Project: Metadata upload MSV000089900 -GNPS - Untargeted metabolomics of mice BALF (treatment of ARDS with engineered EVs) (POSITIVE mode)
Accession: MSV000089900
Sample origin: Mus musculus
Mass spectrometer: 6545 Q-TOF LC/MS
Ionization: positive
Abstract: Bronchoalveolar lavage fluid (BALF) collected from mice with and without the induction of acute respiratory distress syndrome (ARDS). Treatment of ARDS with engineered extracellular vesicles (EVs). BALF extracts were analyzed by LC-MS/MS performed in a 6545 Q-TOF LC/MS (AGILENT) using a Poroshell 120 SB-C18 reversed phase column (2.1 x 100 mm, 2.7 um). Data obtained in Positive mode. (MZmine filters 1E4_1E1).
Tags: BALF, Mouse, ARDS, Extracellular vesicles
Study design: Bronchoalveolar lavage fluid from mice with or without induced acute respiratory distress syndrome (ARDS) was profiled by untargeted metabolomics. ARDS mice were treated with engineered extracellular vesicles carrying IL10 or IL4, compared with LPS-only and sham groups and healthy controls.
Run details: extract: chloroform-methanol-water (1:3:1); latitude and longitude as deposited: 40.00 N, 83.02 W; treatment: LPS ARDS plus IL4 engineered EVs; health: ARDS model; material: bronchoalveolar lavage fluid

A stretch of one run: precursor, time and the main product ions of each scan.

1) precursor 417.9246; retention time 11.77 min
- 89.060 / 1
- 102.068 / 1
- 133.087 / 4
- 151.015 / 1
- 175.096 / 1
- 177.113 / 4
- 179.196 / 1
- 199.123 / 4
- 221.139 / 6
- 243.153 / 6
- 265.166 / 4
- 266.168 / 1
- 279.836 / 1
- 280.177 / 1
- 309.189 / 1
- 353.216 / 1
- 397.243 / 1
- 417.924 / 100

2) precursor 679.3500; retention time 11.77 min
- 83.048 / 1
- 97.064 / 1
- 149.096 / 1
- 223.148 / 1
- 494.572 / 1
- 649.310 / 2
- 656.347 / 19
- 656.853 / 7
- 674.388 / 2
- 674.470 / 1
- 676.008 / 2
- 677.420 / 3
- 679.349 / 100

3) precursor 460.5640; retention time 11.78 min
- 67.017 / 6
- 100.991 / 7
- 111.040 / 12
- 145.014 / 6
- 175.054 / 6
- 189.044 / 20
- 203.059 / 5
- 233.070 / 54
- 277.096 / 27
- 278.097 / 6
- 321.119 / 7
- 401.210 / 8
- 416.210 / 19
- 422.193 / 8
- 430.885 / 18
- 431.222 / 7
- 439.226 / 6
- 440.908 / 7
- 445.229 / 100
- 445.902 / 18
- 448.539 / 11

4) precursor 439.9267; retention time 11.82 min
- 89.060 / 1
- 133.083 / 1
- 168.107 / 1
- 177.107 / 1
- 199.127 / 1
- 210.117 / 1
- 232.130 / 2
- 243.152 / 1
- 254.147 / 1
- 301.843 / 1
- 346.206 / 2
- 374.241 / 1
- 375.219 / 1
- 425.243 / 1
- 432.928 / 1
- 433.933 / 1
- 439.927 / 100

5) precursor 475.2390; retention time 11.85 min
- 145.020 / 20
- 189.043 / 18
- 199.099 / 4
- 216.064 / 5
- 233.068 / 39
- 239.142 / 6
- 242.108 / 4
- 277.097 / 18
- 303.106 / 4
- 321.124 / 7
- 395.191 / 4
- 424.887 / 6
- 430.885 / 15
- 431.212 / 6
- 445.180 / 3
- 445.225 / 54
- 453.901 / 5
- 459.904 / 100
- 460.236 / 65
- 463.887 / 4

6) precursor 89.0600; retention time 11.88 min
- 55.934 / 5
- 56.942 / 6
- 57.036 / 7
- 60.987 / 100
- 71.930 / 55
- 78.980 / 22

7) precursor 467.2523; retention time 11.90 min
- 67.016 / 2
- 80.054 / 1
- 89.059 / 11
- 109.056 / 1
- 133.086 / 5
- 144.076 / 1
- 146.095 / 1
- 166.090 / 1
- 177.112 / 5
- 183.079 / 1
- 188.099 / 2
- 221.141 / 2
- 233.069 / 1
- 240.107 / 1
- 277.096 / 1
- 303.108 / 1
- 337.164 / 1
- 397.206 / 1
- 423.220 / 1
- 452.903 / 2
- 467.252 / 100

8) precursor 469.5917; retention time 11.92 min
- 67.015 / 18
- 89.059 / 63
- 111.043 / 100
- 129.037 / 14
- 131.031 / 12
- 133.086 / 11
- 144.079 / 6
- 166.091 / 23
- 173.065 / 15
- 175.056 / 22
- 177.087 / 7
- 189.110 / 15
- 199.092 / 39
- 221.108 / 21
- 318.123 / 7
- 411.651 / 6
- 439.868 / 21
- 450.237 / 13

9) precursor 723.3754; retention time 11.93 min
- 269.136 / 1
- 681.446 / 2
- 700.372 / 18
- 700.872 / 7
- 706.378 / 2
- 706.479 / 1
- 706.530 / 1
- 713.857 / 1
- 714.830 / 1
- 719.944 / 2
- 720.003 / 2
- 721.175 / 2
- 721.683 / 1
- 723.374 / 100

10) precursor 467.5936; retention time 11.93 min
- 67.015 / 17
- 71.049 / 9
- 73.065 / 10
- 80.056 / 8
- 89.060 / 100
- 111.045 / 15
- 130.047 / 8
- 133.086 / 49
- 144.077 / 30
- 166.083 / 9
- 174.077 / 16
- 177.113 / 31
- 178.115 / 9
- 188.100 / 13
- 221.141 / 10
- 232.125 / 14
- 233.068 / 9
- 284.134 / 8
- 373.440 / 12
- 375.198 / 12
- 423.893 / 15
- 452.911 / 17
- 453.238 / 15
- 463.254 / 8

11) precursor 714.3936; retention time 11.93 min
- 107.051 / 1
- 141.086 / 1
- 169.090 / 1
- 368.206 / 1
- 646.122 / 1
- 692.381 / 1
- 705.712 / 2
- 707.680 / 2
- 709.446 / 2
- 710.237 / 2
- 710.392 / 2
- 710.994 / 2
- 711.032 / 2
- 712.321 / 2
- 712.565 / 2
- 712.692 / 3
- 712.811 / 1
- 714.394 / 100

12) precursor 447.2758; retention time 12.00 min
- 117.093 / 1
- 133.087 / 2
- 155.104 / 2
- 177.113 / 4
- 199.126 / 3
- 221.139 / 7
- 243.153 / 4
- 265.164 / 5
- 287.178 / 5
- 309.188 / 1
- 331.712 / 1
- 367.888 / 2
- 375.233 / 1
- 375.735 / 1
- 447.276 / 100

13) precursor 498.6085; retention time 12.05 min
- 177.109 / 1
- 219.081 / 1
- 257.799 / 1
- 482.931 / 1
- 483.264 / 1
- 483.927 / 2
- 485.406 / 1
- 487.581 / 1
- 491.936 / 1
- 492.939 / 1
- 498.608 / 100

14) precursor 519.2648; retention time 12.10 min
- 189.044 / 9
- 233.070 / 17
- 259.087 / 3
- 277.098 / 9
- 303.115 / 5
- 430.881 / 5
- 445.225 / 5
- 459.900 / 4
- 474.573 / 5
- 474.908 / 4
- 489.252 / 24
- 489.592 / 22
- 497.602 / 11
- 497.942 / 7
- 503.931 / 100
- 504.264 / 46
- 504.595 / 23
- 507.575 / 4

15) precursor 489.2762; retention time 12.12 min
- 133.088 / 2
- 199.128 / 2
- 263.136 / 1
- 353.720 / 1
- 379.401 / 1
- 483.942 / 1
- 484.289 / 1
- 489.276 / 100

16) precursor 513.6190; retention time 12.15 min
- 67.015 / 4
- 89.060 / 5
- 111.042 / 8
- 131.026 / 1
- 133.057 / 1
- 133.086 / 2
- 173.068 / 1
- 175.049 / 1
- 177.078 / 2
- 195.059 / 1
- 199.096 / 1
- 221.073 / 1
- 223.122 / 2
- 233.216 / 2
- 264.106 / 1
- 437.242 / 1
- 454.905 / 1
- 469.255 / 1
- 491.295 / 1
- 498.602 / 2
- 499.256 / 1
- 499.462 / 1
- 513.619 / 100

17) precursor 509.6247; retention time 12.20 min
- 58.042 / 5
- 67.013 / 3
- 82.041 / 3
- 87.042 / 5
- 89.060 / 100
- 90.064 / 6
- 102.040 / 9
- 117.090 / 4
- 122.039 / 11
- 131.060 / 31
- 133.086 / 41
- 146.071 / 17
- 151.059 / 20
- 152.062 / 10
- 166.091 / 10
- 174.073 / 6
- 175.792 / 3
- 182.057 / 11
- 196.085 / 9
- 203.757 / 3
- 204.075 / 4
- 210.155 / 4
- 240.111 / 5
- 263.108 / 3
- 328.168 / 4
- 393.206 / 4
- 468.233 / 3

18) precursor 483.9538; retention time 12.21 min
- 133.085 / 1
- 134.090 / 3
- 177.109 / 1
- 298.173 / 3
- 454.268 / 1
- 483.955 / 100

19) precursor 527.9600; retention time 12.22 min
- 272.805 / 1
- 512.618 / 1
- 518.335 / 1
- 520.613 / 1
- 527.960 / 100

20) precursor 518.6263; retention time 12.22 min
- 89.060 / 1
- 133.087 / 1
- 177.114 / 1
- 219.111 / 1
- 221.137 / 2
- 232.128 / 1
- 275.877 / 1
- 309.192 / 1
- 353.212 / 1
- 388.476 / 1
- 474.771 / 1
- 482.562 / 1
- 498.151 / 1
- 498.958 / 1
- 505.949 / 1
- 513.311 / 1
- 518.627 / 100

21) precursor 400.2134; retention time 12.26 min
- 219.109 / 1
- 233.788 / 2
- 243.150 / 2
- 244.891 / 1
- 292.821 / 2
- 302.154 / 2
- 307.169 / 1
- 383.958 / 1
- 389.204 / 2
- 391.229 / 1
- 394.709 / 2
- 395.213 / 1
- 395.469 / 2
- 395.712 / 1
- 396.468 / 1
- 400.213 / 100

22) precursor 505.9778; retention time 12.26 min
- 89.059 / 1
- 133.086 / 2
- 155.100 / 1
- 177.115 / 2
- 199.127 / 2
- 221.140 / 2
- 243.152 / 4
- 265.164 / 4
- 309.189 / 1
- 397.243 / 1
- 419.759 / 1
- 441.273 / 1
- 491.305 / 1
- 505.977 / 100

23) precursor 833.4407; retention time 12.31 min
- 148.096 / 1
- 771.718 / 1
- 801.937 / 1
- 808.794 / 2
- 810.437 / 10
- 810.562 / 1
- 810.936 / 3
- 811.178 / 1
- 813.952 / 1
- 828.365 / 2
- 828.969 / 2
- 830.949 / 2
- 831.591 / 2
- 833.441 / 100

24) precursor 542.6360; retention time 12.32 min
- 276.153 / 1
- 445.271 / 1
- 536.292 / 1
- 536.634 / 1
- 536.970 / 1
- 542.638 / 100

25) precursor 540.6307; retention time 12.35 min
- 90.063 / 1
- 133.086 / 1
- 219.781 / 2
- 252.165 / 1
- 309.192 / 1
- 394.203 / 1
- 397.750 / 1
- 477.246 / 1
- 495.270 / 1
- 498.070 / 1
- 511.663 / 1
- 520.650 / 1
- 520.985 / 2
- 521.320 / 1
- 526.323 / 1
- 535.329 / 4
- 535.662 / 1
- 540.630 / 100

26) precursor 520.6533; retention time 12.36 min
- 89.060 / 1
- 115.074 / 1
- 177.113 / 2
- 199.125 / 2
- 221.138 / 3
- 243.151 / 2
- 265.165 / 4
- 279.838 / 1
- 287.175 / 1
- 309.189 / 1
- 353.723 / 1
- 419.256 / 1
- 441.272 / 2
- 442.268 / 1
- 443.293 / 1
- 463.275 / 1
- 463.784 / 1
- 485.289 / 1
- 485.797 / 1
- 506.314 / 1
- 520.653 / 100

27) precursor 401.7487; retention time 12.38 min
- 80.057 / 3
- 89.060 / 4
- 102.068 / 2
- 133.086 / 5
- 146.097 / 2
- 177.114 / 6
- 190.125 / 2
- 199.123 / 5
- 221.136 / 6
- 236.148 / 2
- 243.149 / 9
- 265.162 / 5
- 266.169 / 2
- 269.144 / 3
- 279.840 / 6
- 294.847 / 2
- 309.190 / 4
- 323.873 / 4
- 331.699 / 3
- 338.876 / 2
- 342.214 / 2
- 350.769 / 2
- 353.218 / 3
- 369.736 / 2
- 371.229 / 3
- 397.828 / 1
- 401.749 / 100

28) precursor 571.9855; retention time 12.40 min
- 279.816 / 1
- 551.610 / 1
- 555.976 / 1
- 556.301 / 1
- 557.308 / 1
- 564.629 / 1
- 571.986 / 100

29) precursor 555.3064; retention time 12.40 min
- 89.061 / 2
- 176.959 / 1
- 177.110 / 1
- 240.114 / 1
- 331.201 / 1
- 429.250 / 1
- 439.255 / 1
- 464.343 / 1
- 520.669 / 1
- 527.269 / 1
- 535.325 / 2
- 535.637 / 1
- 535.972 / 1
- 536.328 / 2
- 538.292 / 1
- 541.327 / 1
- 548.980 / 1
- 549.997 / 3
- 555.305 / 100

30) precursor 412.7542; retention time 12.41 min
- 89.061 / 3
- 133.085 / 8
- 155.099 / 2
- 177.112 / 3
- 199.127 / 4
- 210.107 / 2
- 221.139 / 9
- 243.804 / 2
- 265.165 / 2
- 279.841 / 3
- 281.161 / 2
- 287.180 / 1
- 298.168 / 2
- 309.153 / 2
- 309.193 / 5
- 323.866 / 6
- 324.199 / 2
- 331.198 / 2
- 353.218 / 2
- 367.890 / 2
- 379.424 / 1
- 382.895 / 1
- 401.998 / 2
- 408.238 / 1
- 412.756 / 100

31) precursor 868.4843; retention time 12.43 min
- 195.106 / 1
- 703.237 / 1
- 786.642 / 2
- 787.071 / 2
- 841.780 / 2
- 857.963 / 1
- 859.459 / 1
- 864.915 / 1
- 864.987 / 1
- 866.914 / 2
- 868.486 / 100

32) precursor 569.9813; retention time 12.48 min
- 87.043 / 1
- 133.086 / 2
- 178.115 / 1
- 515.814 / 1
- 541.004 / 1
- 549.981 / 1
- 550.674 / 1
- 556.635 / 1
- 558.464 / 2
- 564.685 / 1
- 565.004 / 1
- 569.980 / 100

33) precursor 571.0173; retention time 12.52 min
- 89.061 / 3
- 102.068 / 4
- 124.081 / 2
- 131.071 / 2
- 132.074 / 1
- 133.086 / 4
- 155.097 / 2
- 166.092 / 3
- 168.109 / 3
- 177.111 / 6
- 190.048 / 1
- 221.142 / 5
- 243.150 / 3
- 265.164 / 2
- 270.834 / 2
- 287.169 / 2
- 300.193 / 3
- 328.219 / 1
- 342.190 / 2
- 344.215 / 2
- 364.204 / 2
- 402.913 / 1
- 419.248 / 1
- 436.870 / 2
- 447.288 / 2
- 477.938 / 1
- 521.978 / 2
- 544.033 / 2
- 555.301 / 1
- 557.327 / 3
- 565.001 / 5
- 565.317 / 2
- 565.348 / 4
- 565.464 / 2
- 571.017 / 100

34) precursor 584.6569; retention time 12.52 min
- 166.088 / 1
- 265.167 / 1
- 315.913 / 1
- 555.386 / 1
- 558.297 / 2
- 564.679 / 2
- 565.010 / 1
- 565.352 / 1
- 566.316 / 1
- 571.722 / 1
- 578.437 / 1
- 579.660 / 1
- 580.270 / 1
- 584.656 / 100

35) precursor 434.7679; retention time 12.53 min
- 74.068 / 1
- 80.054 / 2
- 89.061 / 3
- 133.086 / 6
- 155.098 / 2
- 168.100 / 1
- 177.113 / 2
- 199.128 / 2
- 210.115 / 1
- 212.133 / 2
- 221.139 / 7
- 235.803 / 2
- 243.153 / 6
- 265.168 / 6
- 287.178 / 2
- 295.849 / 1
- 309.194 / 4
- 323.869 / 2
- 353.215 / 2
- 377.886 / 1
- 397.242 / 2
- 415.193 / 2
- 419.499 / 2
- 434.767 / 100

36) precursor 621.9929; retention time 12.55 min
- 89.060 / 5
- 159.082 / 4
- 189.045 / 6
- 233.070 / 7
- 277.095 / 3
- 498.249 / 4
- 556.955 / 4
- 577.308 / 10
- 577.648 / 4
- 591.985 / 12
- 592.316 / 22
- 592.651 / 11
- 600.659 / 3
- 601.346 / 3
- 606.658 / 100
- 606.993 / 79
- 607.327 / 53
- 607.668 / 3

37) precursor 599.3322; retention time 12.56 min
- 89.060 / 1
- 133.084 / 2
- 144.077 / 2
- 206.782 / 1
- 235.793 / 2
- 244.149 / 2
- 298.174 / 1
- 373.197 / 1
- 579.347 / 3
- 592.329 / 1
- 599.332 / 100

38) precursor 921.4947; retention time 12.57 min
- 133.085 / 1
- 715.987 / 1
- 880.244 / 3
- 898.492 / 8
- 898.986 / 5
- 899.475 / 1
- 913.393 / 2
- 913.508 / 1
- 915.503 / 3
- 916.852 / 3
- 919.844 / 2
- 921.497 / 100

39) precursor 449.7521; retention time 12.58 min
- 177.113 / 1
- 219.116 / 1
- 232.129 / 2
- 243.153 / 3
- 254.149 / 2
- 279.822 / 3
- 308.872 / 2
- 309.169 / 1
- 335.183 / 3
- 434.236 / 1
- 435.012 / 1
- 437.232 / 1
- 439.197 / 1
- 439.667 / 1
- 444.371 / 2
- 444.762 / 2
- 445.483 / 3
- 445.775 / 15
- 446.029 / 6
- 446.238 / 3
- 446.279 / 3
- 449.751 / 100

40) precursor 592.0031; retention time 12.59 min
- 133.086 / 2
- 254.146 / 1
- 364.199 / 2
- 391.192 / 1
- 395.904 / 1
- 424.899 / 1
- 505.049 / 1
- 525.273 / 2
- 530.025 / 2
- 534.701 / 2
- 551.314 / 1
- 571.916 / 1
- 572.007 / 2
- 572.332 / 1
- 573.194 / 1
- 585.708 / 2
- 592.005 / 100
